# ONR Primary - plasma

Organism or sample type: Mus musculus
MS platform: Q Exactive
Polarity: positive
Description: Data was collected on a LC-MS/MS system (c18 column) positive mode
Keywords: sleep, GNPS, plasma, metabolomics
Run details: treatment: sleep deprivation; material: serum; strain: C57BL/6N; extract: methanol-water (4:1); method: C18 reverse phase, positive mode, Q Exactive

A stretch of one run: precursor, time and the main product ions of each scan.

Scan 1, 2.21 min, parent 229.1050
[54.9834, 5%]
[79.0084, 6%]
[151.0878, 7%]
[160.9219, 6%]
[211.1259, 100%]
[226.0215, 6%]
[229.1046, 60%]

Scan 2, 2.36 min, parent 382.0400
[52.0708, 4%]
[63.9952, 5%]
[73.0825, 4%]
[203.0118, 7%]
[214.1224, 52%]
[251.3112, 6%]
[253.0536, 6%]
[277.0512, 100%]
[295.0605, 90%]
[318.0762, 39%]
[341.0128, 81%]
[353.0591, 7%]
[359.0237, 97%]
[365.7732, 7%]
[382.0392, 66%]

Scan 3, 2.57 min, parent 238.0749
[56.9653, 4%]
[59.0496, 40%]
[84.9602, 4%]
[134.9039, 16%]
[135.9054, 3%]
[155.9752, 4%]
[156.1391, 5%]
[173.0488, 5%]
[178.1234, 10%]
[197.0479, 17%]
[206.1176, 31%]
[214.9146, 10%]
[215.0104, 18%]
[215.0591, 100%]
[220.0980, 4%]
[233.0695, 31%]
[238.0753, 26%]

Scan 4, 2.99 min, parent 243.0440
[56.9653, 5%]
[82.0735, 3%]
[89.0594, 4%]
[105.0338, 28%]
[142.9814, 4%]
[160.9907, 3%]
[169.0859, 3%]
[179.0012, 41%]
[187.0085, 5%]
[197.0124, 100%]
[202.0164, 6%]
[215.0226, 27%]
[220.0280, 26%]
[220.9924, 20%]
[238.0409, 3%]
[243.0450, 4%]

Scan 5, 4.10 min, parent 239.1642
[67.0547, 13%]
[69.0703, 27%]
[74.9311, 26%]
[81.0701, 29%]
[83.0856, 11%]
[89.0598, 13%]
[93.0697, 35%]
[95.0854, 36%]
[111.0806, 12%]
[115.9573, 28%]
[119.0856, 43%]
[123.0803, 35%]
[133.1014, 25%]
[133.9680, 27%]
[136.9044, 11%]
[161.1329, 13%]
[175.1485, 35%]
[185.1322, 12%]
[193.1598, 11%]
[203.1425, 12%]
[221.1544, 27%]
[239.1620, 100%]

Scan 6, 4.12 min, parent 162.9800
[80.9315, 18%]
[80.9452, 6%]
[82.0139, 7%]
[98.9418, 3%]
[100.0243, 20%]
[116.9662, 9%]
[117.0699, 6%]
[118.0349, 7%]
[121.9579, 100%]
[123.0402, 7%]
[139.9686, 14%]
[139.9822, 31%]
[140.0297, 5%]
[145.0650, 9%]

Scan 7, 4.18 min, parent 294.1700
[81.0701, 4%]
[84.9599, 13%]
[93.0697, 4%]
[95.0492, 5%]
[120.0114, 7%]
[135.1167, 4%]
[138.0221, 100%]
[173.9447, 3%]
[187.0080, 3%]
[208.9831, 4%]
[210.0253, 4%]
[252.9737, 5%]
[262.1804, 4%]
[294.1734, 5%]

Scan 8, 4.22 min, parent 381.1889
[69.0450, 3%]
[348.2192, 4%]
[349.2193, 3%]
[362.2317, 5%]
[363.2350, 3%]
[381.1884, 100%]

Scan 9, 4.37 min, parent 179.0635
[56.9653, 100%]
[97.9913, 58%]
[116.0019, 19%]
[139.0178, 11%]
[155.9747, 4%]

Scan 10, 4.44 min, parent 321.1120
[56.9653, 5%]
[182.9966, 23%]
[201.0071, 48%]
[219.0176, 16%]
[224.0232, 8%]
[239.0583, 8%]
[257.0696, 100%]
[258.0726, 4%]
[271.0846, 4%]
[275.0801, 61%]
[276.0827, 4%]
[280.0853, 40%]
[281.0884, 3%]
[289.0951, 3%]
[298.0956, 12%]
[321.1123, 5%]

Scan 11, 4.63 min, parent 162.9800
[80.9315, 18%]
[80.9452, 4%]
[82.0139, 5%]
[93.0699, 3%]
[98.9420, 4%]
[100.0243, 18%]
[107.0855, 7%]
[116.9660, 6%]
[118.0348, 6%]
[121.1012, 5%]
[121.9579, 100%]
[123.0402, 7%]
[139.9685, 15%]
[139.9822, 21%]
[140.0298, 4%]

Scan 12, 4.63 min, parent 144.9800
[62.9295, 23%]
[103.9556, 22%]
[121.9661, 100%]
[122.0192, 3%]
[144.9821, 15%]

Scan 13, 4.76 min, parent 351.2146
[107.0858, 5%]
[134.8871, 6%]
[142.9409, 4%]
[160.0758, 77%]
[161.0794, 5%]
[165.0748, 4%]
[166.1222, 7%]
[192.1383, 38%]
[203.8335, 4%]
[204.8397, 5%]
[332.2605, 6%]
[351.2111, 100%]

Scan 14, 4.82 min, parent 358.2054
[56.9653, 5%]
[73.0516, 3%]
[84.0166, 4%]
[88.9261, 3%]
[109.1012, 7%]
[126.8390, 4%]
[195.9040, 5%]
[301.1918, 4%]
[316.0892, 4%]
[317.1780, 82%]
[318.1831, 6%]
[335.1895, 100%]
[336.3885, 5%]
[349.2047, 5%]
[358.2053, 56%]

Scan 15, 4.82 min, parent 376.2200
[71.9491, 4%]
[112.9493, 4%]
[194.1250, 4%]
[317.1783, 59%]
[334.1487, 5%]
[335.1535, 8%]
[335.1895, 100%]
[336.1938, 7%]
[353.1998, 18%]
[358.2044, 35%]
[359.2071, 5%]

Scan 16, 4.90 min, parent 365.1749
[253.1115, 5%]
[265.1106, 10%]
[283.1208, 46%]
[301.1317, 100%]
[306.1379, 6%]
[319.1428, 88%]
[320.1451, 5%]
[324.1485, 38%]
[333.1590, 6%]
[342.1591, 27%]

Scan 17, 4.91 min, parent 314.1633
[83.0856, 3%]
[84.9598, 100%]
[95.0859, 4%]
[97.1012, 10%]
[102.9702, 13%]
[125.9865, 4%]
[164.0707, 20%]
[255.1266, 5%]
[273.0875, 5%]
[273.1372, 48%]
[291.1469, 52%]
[296.1548, 4%]
[305.1631, 3%]
[314.1633, 32%]

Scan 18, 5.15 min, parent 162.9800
[80.9315, 18%]
[80.9451, 3%]
[82.0139, 5%]
[98.9419, 5%]
[100.0243, 18%]
[116.9662, 4%]
[118.0349, 6%]
[121.9579, 100%]
[123.0403, 7%]
[139.9684, 13%]
[139.9822, 12%]
[140.0297, 4%]

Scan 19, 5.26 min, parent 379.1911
[82.0653, 10%]
[93.0700, 3%]
[241.1108, 4%]
[262.2531, 62%]
[263.2553, 19%]
[279.1252, 11%]
[297.1366, 25%]
[315.1476, 100%]
[316.1510, 6%]
[333.1584, 89%]
[334.1636, 4%]
[338.1635, 36%]
[347.1751, 4%]
[356.1741, 26%]

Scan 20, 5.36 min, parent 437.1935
[74.9925, 2%]
[111.0440, 4%]
[153.0021, 2%]
[193.1217, 3%]
[201.7599, 2%]
[386.2678, 4%]
[387.2697, 3%]
[418.2953, 20%]
[419.2996, 10%]
[437.1945, 100%]

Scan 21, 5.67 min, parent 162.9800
[80.9315, 18%]
[82.0139, 5%]
[98.9420, 4%]
[100.0244, 15%]
[118.0348, 4%]
[121.9579, 100%]
[123.0404, 6%]
[139.9684, 13%]
[139.9820, 8%]
[140.0298, 3%]

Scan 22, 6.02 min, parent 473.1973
[136.9314, 13%]
[154.9417, 20%]
[172.9522, 24%]
[177.9578, 2%]
[190.9628, 3%]
[192.9576, 4%]
[195.9681, 5%]
[210.9678, 22%]
[228.9784, 16%]
[233.9838, 3%]
[251.9941, 4%]
[319.1943, 30%]
[320.1992, 2%]
[335.1897, 1%]
[337.2050, 21%]
[360.2213, 9%]
[399.1605, 5%]
[455.1873, 44%]
[456.1897, 4%]
[473.1975, 100%]

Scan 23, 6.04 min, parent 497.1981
[104.1072, 5%]
[136.9312, 13%]
[154.9415, 23%]
[172.9521, 18%]
[184.0734, 16%]
[192.9578, 6%]
[195.9677, 4%]
[210.9680, 27%]
[228.9787, 17%]
[233.9836, 4%]
[343.1945, 59%]
[344.1990, 6%]
[384.2227, 6%]
[423.1628, 6%]
[455.1887, 6%]
[473.1971, 15%]
[474.2013, 8%]
[479.1871, 100%]
[480.1902, 7%]
[497.1990, 23%]

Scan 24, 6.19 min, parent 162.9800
[80.9315, 17%]
[82.0139, 4%]
[98.9419, 4%]
[100.0244, 14%]
[118.0350, 4%]
[121.9579, 100%]
[123.0404, 5%]
[139.9684, 13%]
[139.9819, 5%]

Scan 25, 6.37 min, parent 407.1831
[89.0608, 2%]
[128.9698, 2%]
[129.0520, 15%]
[132.1427, 2%]
[243.1713, 2%]
[255.0439, 2%]
[263.0594, 3%]
[305.1193, 3%]
[323.1304, 8%]
[324.1513, 2%]
[325.1452, 42%]
[343.1564, 40%]
[365.1748, 3%]
[366.1717, 25%]
[384.1597, 4%]
[407.1828, 100%]

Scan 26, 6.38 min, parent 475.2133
[104.1065, 6%]
[105.8508, 5%]
[108.9127, 5%]
[136.9310, 23%]
[154.9416, 56%]
[172.9523, 41%]
[177.9571, 6%]
[192.9413, 7%]
[192.9572, 9%]
[193.1212, 6%]
[205.8085, 5%]
[210.9684, 29%]
[228.9778, 11%]
[237.8509, 5%]
[268.9112, 6%]
[321.2083, 9%]
[339.2206, 18%]
[433.2006, 11%]
[457.2008, 20%]
[475.2116, 100%]

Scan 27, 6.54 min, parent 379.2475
[53.9148, 3%]
[61.9324, 3%]
[80.9481, 4%]
[81.0700, 4%]
[264.2686, 21%]
[284.9069, 3%]
[305.2661, 4%]
[311.9033, 4%]
[319.1930, 5%]
[337.2035, 16%]
[338.2077, 8%]
[355.2169, 9%]
[379.2450, 100%]

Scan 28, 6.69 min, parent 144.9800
[62.9295, 23%]
[103.9556, 25%]
[121.9661, 100%]
[144.9822, 14%]

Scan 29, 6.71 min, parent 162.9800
[80.9315, 17%]
[82.0139, 4%]
[98.9419, 4%]
[100.0244, 15%]
[118.0349, 3%]
[121.9579, 100%]
[123.0403, 5%]
[139.9685, 12%]
[139.9822, 4%]

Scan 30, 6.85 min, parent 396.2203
[57.0703, 4%]
[67.0548, 4%]
[81.0701, 4%]
[149.8728, 3%]
[335.1652, 41%]
[336.1864, 7%]
[337.1826, 100%]
[338.1862, 4%]
[353.1789, 6%]
[354.1975, 5%]
[355.1938, 55%]
[369.2086, 6%]
[377.2110, 4%]
[378.2079, 55%]
[379.2138, 4%]
[379.3151, 14%]

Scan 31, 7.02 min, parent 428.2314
[112.9910, 4%]
[131.0016, 4%]
[267.1621, 14%]
[285.1733, 100%]
[286.1766, 7%]
[299.1886, 4%]
[303.1837, 55%]
[304.1874, 4%]
[308.1890, 28%]
[326.2000, 13%]
[341.1999, 20%]
[349.2159, 5%]
[359.2101, 4%]
[382.2263, 7%]
[387.2053, 33%]
[428.2332, 7%]

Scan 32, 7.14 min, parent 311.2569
[57.0704, 50%]
[67.0545, 67%]
[69.0702, 44%]
[71.0857, 33%]
[81.0701, 100%]
[83.0857, 29%]
[85.1013, 82%]
[91.0544, 22%]
[93.0700, 31%]
[95.0856, 91%]
[107.0855, 25%]
[109.1011, 51%]
[113.0962, 80%]
[121.1010, 38%]
[123.1169, 30%]
[133.1013, 33%]
[135.1169, 23%]
[149.1324, 40%]
[243.2113, 23%]
[261.2210, 34%]
[279.2317, 96%]
[311.2561, 72%]

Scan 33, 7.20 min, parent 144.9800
[62.9294, 23%]
[103.9556, 25%]
[121.9661, 100%]
[131.9617, 3%]
[144.9821, 14%]

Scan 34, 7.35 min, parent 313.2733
[55.0547, 8%]
[57.0339, 22%]
[57.0704, 88%]
[67.0545, 28%]
[69.0702, 47%]
[71.0859, 62%]
[81.0700, 71%]
[83.0857, 59%]
[84.9597, 21%]
[85.1013, 43%]
[95.0855, 100%]
[97.1013, 45%]
[109.1011, 62%]
[111.1168, 20%]
[121.1011, 14%]
[123.1169, 25%]
[135.1165, 7%]
[137.1323, 6%]
[141.9592, 6%]
[248.8998, 14%]
[277.2538, 6%]
[313.2706, 78%]

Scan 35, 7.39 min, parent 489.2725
[60.9770, 5%]
[61.9133, 4%]
[98.9752, 5%]
[112.9909, 36%]
[131.0015, 53%]
[149.0125, 65%]
[172.0276, 21%]
[187.0278, 69%]
[205.0383, 100%]
[206.0418, 7%]
[223.0488, 40%]
[228.0554, 18%]
[246.0659, 17%]
[257.0100, 5%]
[295.1917, 7%]
[313.2044, 30%]
[331.2117, 6%]
[387.2416, 67%]
[428.2701, 7%]
[443.2664, 45%]
[458.8342, 6%]

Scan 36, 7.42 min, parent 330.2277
[95.0856, 3%]
[137.0082, 6%]
[153.0035, 32%]
[155.0192, 20%]
[171.0140, 100%]
[178.0349, 6%]
[185.0295, 5%]
[194.0300, 18%]
[221.1030, 7%]
[223.1183, 10%]
[239.1132, 34%]
[262.1284, 11%]
[307.2118, 18%]
[313.2527, 5%]

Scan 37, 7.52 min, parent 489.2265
[105.0699, 100%]
[119.0492, 14%]
[211.0936, 4%]

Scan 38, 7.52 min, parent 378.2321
[57.0703, 4%]
[81.0700, 9%]
[83.0858, 4%]
[109.1012, 4%]
[319.1940, 14%]
[337.2047, 100%]
[337.2440, 4%]
[338.2105, 8%]
[355.2153, 41%]
[360.2193, 8%]
[378.2315, 33%]

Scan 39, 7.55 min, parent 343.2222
[62.0118, 1%]
[84.9597, 3%]
[95.0856, 2%]
[119.0846, 2%]
[159.0659, 3%]
[175.0051, 6%]
[176.0136, 2%]
[177.0041, 2%]
[179.9706, 2%]
[256.8815, 3%]
[324.1739, 7%]
[343.2231, 100%]

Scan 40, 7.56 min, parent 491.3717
[104.9139, 3%]
[211.0943, 100%]
[301.1453, 4%]
[327.9274, 3%]
[428.2311, 3%]
[473.3568, 23%]

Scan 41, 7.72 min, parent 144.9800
[62.9295, 23%]
[103.9556, 25%]
[121.9662, 100%]
[131.9618, 3%]
[144.9822, 15%]

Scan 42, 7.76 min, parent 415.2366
[57.0703, 4%]
[69.0702, 4%]
[71.0860, 4%]
[95.0855, 4%]
[119.0855, 8%]
[295.1938, 24%]
[313.2046, 100%]
[314.2087, 7%]
[327.2206, 5%]
[331.2156, 36%]
[336.2212, 31%]
[337.2236, 4%]
[352.1927, 4%]
[353.2109, 5%]
[354.2312, 8%]
[369.2309, 10%]
[373.1772, 32%]
[374.1731, 70%]
[374.3036, 6%]
[375.1751, 11%]
[377.2462, 4%]
[415.2408, 6%]

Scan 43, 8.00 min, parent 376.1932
[57.0703, 13%]
[80.9481, 3%]
[81.0700, 5%]
[90.9475, 4%]
[219.1745, 4%]
[285.2442, 3%]
[290.1646, 4%]
[331.1348, 5%]
[333.1502, 20%]
[334.1644, 17%]
[335.1671, 100%]
[336.1709, 5%]
[353.1776, 19%]
[367.1965, 4%]
[376.1939, 41%]

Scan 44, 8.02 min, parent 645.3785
[57.0703, 7%]
[161.0597, 39%]
[175.1117, 9%]
[177.0910, 3%]
[205.0858, 3%]
[217.1224, 100%]
[218.1257, 5%]
[261.1483, 25%]
[325.2159, 38%]
[326.2194, 4%]

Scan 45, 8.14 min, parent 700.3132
[89.0598, 5%]
[659.2873, 100%]
[660.2944, 12%]
[700.3143, 11%]

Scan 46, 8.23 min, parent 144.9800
[62.9295, 24%]
[103.9556, 26%]
[121.9661, 100%]
[144.9821, 16%]

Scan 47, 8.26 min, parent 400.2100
[57.0704, 4%]
[62.9296, 6%]
[81.0701, 5%]
[83.0857, 4%]
[103.9555, 12%]
[121.9662, 100%]
[144.9821, 90%]
[162.9690, 17%]
[191.0124, 4%]
[205.0285, 13%]
[219.0444, 8%]
[233.0601, 5%]
[247.0751, 5%]
[259.1477, 7%]
[359.2181, 9%]

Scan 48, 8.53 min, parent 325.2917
[69.0702, 3%]
[75.0264, 68%]
[93.0367, 100%]
[107.0522, 9%]
[116.0526, 46%]
[233.9005, 3%]
[261.8946, 4%]
[284.2945, 27%]
[325.2918, 37%]

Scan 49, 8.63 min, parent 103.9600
[58.0656, 27%]
[60.0812, 100%]
[62.9295, 97%]

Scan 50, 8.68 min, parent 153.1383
[70.9421, 3%]
[71.9405, 14%]
[79.9966, 2%]
[88.0043, 12%]
[89.0020, 29%]
[90.0007, 3%]
[96.0098, 2%]
[97.0095, 5%]
[98.0072, 11%]
[100.0142, 5%]
[101.0111, 4%]
[111.0202, 13%]
[111.9683, 6%]
[112.0179, 39%]
[112.9667, 17%]
[113.0166, 5%]
[115.9641, 3%]
[117.9595, 5%]
[130.9773, 4%]
[135.9699, 4%]
[140.9752, 3%]
[153.1386, 100%]

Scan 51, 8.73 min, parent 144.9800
[62.9295, 24%]
[103.9556, 27%]
[121.9661, 100%]
[131.9617, 3%]
[144.9821, 15%]

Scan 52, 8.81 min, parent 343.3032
[75.0263, 58%]
[93.0367, 100%]
[107.0524, 11%]
[116.0526, 52%]
[283.2633, 24%]
[284.2660, 9%]

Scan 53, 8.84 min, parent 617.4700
[57.0702, 3%]
[83.0855, 3%]
[89.0596, 8%]
[133.0862, 3%]
[299.1384, 10%]
[337.2337, 15%]
[339.2508, 94%]
[340.2540, 9%]
[617.4763, 100%]

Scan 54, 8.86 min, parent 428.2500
[62.9294, 4%]
[103.9555, 10%]
[121.9662, 92%]
[135.9818, 4%]
[144.9822, 100%]
[162.9689, 15%]
[162.9818, 4%]
[194.9593, 6%]
[204.0083, 4%]
[205.0283, 11%]
[219.0443, 10%]
[233.0590, 9%]
[247.0761, 6%]
[287.1793, 8%]

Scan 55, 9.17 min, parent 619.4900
[59.0495, 43%]
[142.8487, 6%]
[184.8421, 8%]
[274.1794, 7%]
[287.0264, 7%]
[337.2298, 8%]
[339.2505, 100%]
[619.4964, 69%]

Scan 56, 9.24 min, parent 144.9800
[62.9294, 25%]
[103.9556, 27%]
[121.9661, 100%]
[131.9617, 3%]
[144.9821, 16%]

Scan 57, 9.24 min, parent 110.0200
[69.0451, 11%]
[77.9989, 24%]
[86.0065, 4%]
[87.0041, 100%]
[88.0043, 5%]
[94.0119, 7%]
[96.0093, 6%]
[99.0139, 4%]
[110.0200, 13%]

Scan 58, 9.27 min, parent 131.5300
[77.9989, 12%]
[78.9990, 6%]
[87.0041, 47%]
[88.0043, 100%]
[89.0020, 21%]
[94.0119, 5%]
[95.0121, 9%]
[96.0095, 4%]
[97.0096, 29%]
[98.0072, 6%]
[99.0138, 3%]
[100.0144, 5%]
[110.0200, 19%]
[111.0202, 60%]
[112.0178, 11%]
[113.9637, 22%]
[115.9640, 23%]
[116.9721, 4%]
[117.9595, 4%]

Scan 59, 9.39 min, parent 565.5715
[281.2950, 35%]
[282.2787, 97%]
[283.2815, 11%]
[299.3062, 24%]
[309.3256, 24%]
[310.3097, 100%]
[311.3154, 4%]
[327.3369, 20%]

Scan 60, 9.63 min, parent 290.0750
[68.9827, 4%]
[121.9664, 6%]
[125.9974, 9%]
[139.9221, 5%]
[149.0143, 7%]
[150.9931, 7%]
[163.0178, 10%]
[222.0013, 7%]
[253.1838, 5%]
[265.0430, 31%]
[267.0586, 100%]
[268.0602, 6%]
[281.0733, 6%]
[290.0748, 62%]

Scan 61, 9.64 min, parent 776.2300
[59.0496, 12%]
[73.0471, 59%]
[91.0574, 80%]
[114.0733, 32%]
[149.0452, 13%]
[167.0555, 36%]
[190.0713, 7%]
[223.0636, 38%]
[225.0432, 29%]
[268.9789, 6%]
[281.0501, 14%]
[285.0093, 65%]
[286.0105, 7%]
[297.0822, 9%]
[299.0613, 80%]
[300.0612, 8%]
[355.0701, 100%]
[356.0704, 13%]
[359.0283, 51%]
[371.1009, 25%]
[373.0813, 8%]
[429.0880, 19%]

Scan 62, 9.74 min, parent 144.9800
[62.9295, 25%]
[103.9556, 27%]
[121.9661, 100%]
[131.9617, 3%]
[144.9821, 17%]

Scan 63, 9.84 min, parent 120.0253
[91.0541, 100%]
[93.0701, 25%]
